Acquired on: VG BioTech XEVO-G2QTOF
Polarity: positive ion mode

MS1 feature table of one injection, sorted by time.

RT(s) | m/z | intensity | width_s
767 | 954.627 | 6.1e2 | 1
767 | 190.981 | 5.6e2 | 1
767 | 221.995 | 5.2e2 | 1
767 | 947.507 | 5.2e2 | 1
767 | 335.072 | 1.1e3 | 1
767 | 959.563 | 6.1e2 | 1
767 | 341.899 | 6.3e2 | 1
767 | 399.043 | 5.9e2 | 1
767 | 176.012 | 4.6e2 | 1
767 | 137.965 | 7.1e2 | 3
767 | 613.486 | 7.0e2 | 1
767 | 611.159 | 5.5e2 | 2
767 | 449.108 | 5.5e2 | 2
767 | 85.029 | 4.9e2 | 1
767 | 127.040 | 8.9e2 | 1
767 | 447.046 | 7.3e2 | 1
767 | 757.222 | 6.9e2 | 1
767 | 343.927 | 5.9e2 | 1
767 | 480.280 | 4.9e2 | 1
767 | 178.992 | 1.1e3 | 3
767 | 203.565 | 7.9e2 | 1
767 | 145.050 | 5.0e2 | 2
767 | 236.991 | 5.0e2 | 1
767 | 148.061 | 1.2e3 | 3
767 | 163.040 | 1.2e3 | 2
767 | 302.898 | 1.1e3 | 2
767 | 313.906 | 1.0e3 | 2
767 | 200.024 | 7.8e2 | 1
767 | 498.258 | 5.9e2 | 1
767 | 211.531 | 4.7e2 | 1
767 | 94.546 | 4.6e2 | 1
767 | 130.050 | 1.2e3 | 2
767 | 220.539 | 1.0e3 | 1
767 | 176.970 | 4.6e2 | 1
767 | 497.258 | 1.3e3 | 2
767 | 152.038 | 6.0e2 | 1
767 | 160.026 | 5.8e2 | 1
767 | 221.536 | 4.8e2 | 1
768 | 182.985 | 1.3e3 | 2
768 | 331.043 | 4.9e2 | 1
